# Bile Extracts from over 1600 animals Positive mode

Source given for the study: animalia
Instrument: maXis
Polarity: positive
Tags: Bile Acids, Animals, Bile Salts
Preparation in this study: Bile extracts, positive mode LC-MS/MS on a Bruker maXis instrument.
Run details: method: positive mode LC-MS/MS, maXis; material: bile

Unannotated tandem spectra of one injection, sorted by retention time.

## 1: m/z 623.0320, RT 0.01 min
331.9504(12),
393.9707(25),
413.9751(16),
415.9709(16),
455.9875(22),
475.9922(23),
477.9880(40),
540.0060(100),
558.0156(32),
623.0306(92)

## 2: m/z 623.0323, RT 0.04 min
393.9687(23),
413.9768(14),
415.9714(13),
455.9860(21),
475.9942(23),
477.9881(40),
540.0054(100),
541.0107(11),
558.0173(30),
623.0320(89)

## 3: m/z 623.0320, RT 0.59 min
331.9535(15),
393.9705(28),
413.9781(16),
415.9715(13),
455.9879(24),
475.9931(26),
477.9885(43),
540.0052(100),
558.0165(35),
623.0325(92)

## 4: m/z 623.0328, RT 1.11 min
331.9525(14),
393.9684(24),
413.9781(18),
415.9706(15),
455.9857(23),
475.9930(27),
477.9881(45),
540.0062(100),
558.0155(39),
623.0297(97)

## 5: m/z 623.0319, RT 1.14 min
351.9602(14),
393.9683(23),
413.9740(17),
415.9720(13),
455.9871(18),
475.9940(23),
477.9892(41),
540.0052(100),
558.0194(33),
623.0300(82)

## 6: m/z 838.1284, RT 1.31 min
144.0806(27),
217.0961(31),
218.0973(7),
239.0270(5),
540.0159(5),
557.9669(7),
622.0290(100),
623.0252(11),
623.0623(12),
624.0400(6)

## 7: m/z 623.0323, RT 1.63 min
331.9539(14),
393.9708(27),
415.9728(14),
455.9856(23),
475.9942(28),
477.9893(44),
540.0054(100),
541.0090(14),
558.0172(33),
623.0308(90)

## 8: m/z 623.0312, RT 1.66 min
331.9521(16),
393.9692(27),
413.9741(14),
415.9727(13),
455.9872(22),
475.9935(27),
477.9886(44),
540.0054(100),
558.0165(34),
623.0324(93)

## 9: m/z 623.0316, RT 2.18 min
393.9711(22),
413.9764(16),
415.9746(15),
455.9892(22),
475.9948(24),
477.9887(38),
540.0065(100),
541.0071(15),
558.0173(32),
623.0335(99)

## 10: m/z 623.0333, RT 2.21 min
331.9532(13),
393.9716(23),
413.9703(14),
415.9702(15),
455.9872(21),
475.9921(23),
477.9890(40),
540.0062(100),
558.0137(31),
623.0321(86)

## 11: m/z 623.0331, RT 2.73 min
331.9536(12),
393.9703(21),
413.9770(16),
415.9724(15),
455.9873(19),
475.9925(24),
477.9885(40),
540.0056(100),
558.0176(36),
623.0326(91)

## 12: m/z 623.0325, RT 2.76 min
331.9521(14),
393.9685(22),
413.9742(16),
415.9698(18),
455.9861(23),
475.9950(25),
477.9886(43),
540.0058(100),
558.0146(31),
623.0306(97)

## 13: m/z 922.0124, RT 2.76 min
132.0990(1),
274.0977(1),
301.0715(13),
302.0753(4),
303.0704(1),
412.0669(1),
677.9867(3),
789.8981(1),
789.9943(5),
922.0179(100)

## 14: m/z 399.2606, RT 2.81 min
129.0625(7),
133.9681(7),
137.0434(9),
143.1200(17),
157.1312(7),
162.0975(7),
170.0907(8),
178.0790(8),
229.1549(100),
230.1583(13)

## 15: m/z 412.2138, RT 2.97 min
114.0668(21),
157.1347(7),
183.1501(10),
184.0456(9),
184.0730(25),
185.0837(7),
229.1518(100),
230.1587(20),
328.1714(5),
395.2002(5)

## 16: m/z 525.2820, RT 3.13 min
183.1066(9),
193.1079(9),
200.1362(15),
211.0949(9),
215.1393(9),
228.1098(8),
229.1567(23),
251.1780(8),
267.1051(8),
525.2828(100)

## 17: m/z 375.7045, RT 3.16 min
119.0503(8),
129.1013(34),
136.0764(100),
137.0742(11),
157.0955(8),
215.1303(11),
226.1522(24),
235.1437(39),
263.1391(61),
264.1373(9)

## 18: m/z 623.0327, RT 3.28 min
331.9527(12),
393.9707(22),
413.9746(14),
415.9704(15),
455.9846(20),
475.9924(25),
477.9890(38),
540.0049(100),
558.0135(35),
623.0320(83)

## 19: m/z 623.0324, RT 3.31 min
331.9549(15),
393.9679(21),
413.9767(15),
415.9700(14),
455.9899(20),
475.9933(25),
477.9879(40),
540.0060(100),
558.0178(33),
623.0308(86)

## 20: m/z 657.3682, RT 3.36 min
116.0704(7),
141.0724(7),
155.0922(6),
174.0658(5),
259.1400(7),
355.1747(6),
434.3981(6),
654.2670(7),
654.3118(8),
657.3727(100)

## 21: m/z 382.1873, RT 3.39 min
213.1091(25),
287.1447(34),
303.1407(29),
305.1283(25),
317.1078(26),
331.2157(31),
347.1548(31),
358.1680(27),
380.1998(33),
382.1847(100)

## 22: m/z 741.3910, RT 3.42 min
132.0507(6),
152.0155(5),
201.1277(7),
213.1137(10),
216.1527(5),
301.1210(6),
405.1282(7),
407.1673(5),
739.3122(6),
741.3918(100)

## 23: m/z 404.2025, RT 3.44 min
156.0781(18),
201.1208(18),
331.1480(19),
346.1082(16),
347.1687(19),
375.2004(20),
393.2005(22),
401.1705(19),
402.1883(26),
404.2032(100)

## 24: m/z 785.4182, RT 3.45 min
133.0828(2),
155.0689(1),
172.0849(1),
177.1068(2),
219.1172(1),
263.1278(1),
323.0921(1),
480.2545(1),
543.0751(1),
785.4148(100)

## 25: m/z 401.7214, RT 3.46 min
99.0384(62),
133.0841(64),
303.1456(62),
305.1544(59),
331.1735(85),
347.1350(62),
347.1650(87),
349.1643(100),
391.1768(71),
393.2101(71)

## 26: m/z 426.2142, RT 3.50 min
217.1064(11),
261.1342(13),
305.1534(13),
343.0229(10),
347.1753(12),
375.1980(16),
391.2010(12),
393.2067(12),
423.7152(13),
426.2123(100)

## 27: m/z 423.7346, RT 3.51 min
111.0471(35),
177.1090(42),
287.1472(37),
303.1391(51),
347.1666(90),
349.1800(60),
375.2067(41),
391.1980(64),
393.2072(100),
409.1819(35)

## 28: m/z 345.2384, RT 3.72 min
125.0895(10),
144.1000(100),
145.1049(31),
155.1245(8),
185.1236(8),
186.1494(38),
187.0329(5),
240.0857(8),
242.0847(8),
255.1081(7)

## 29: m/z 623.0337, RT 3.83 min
331.9544(13),
393.9673(23),
413.9757(16),
415.9739(15),
455.9888(20),
475.9942(26),
477.9902(41),
540.0063(100),
558.0168(35),
623.0320(88)

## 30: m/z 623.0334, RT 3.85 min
393.9693(26),
413.9776(15),
415.9725(16),
455.9871(22),
475.9937(25),
477.9883(41),
540.0060(100),
541.0107(14),
558.0159(36),
623.0334(96)
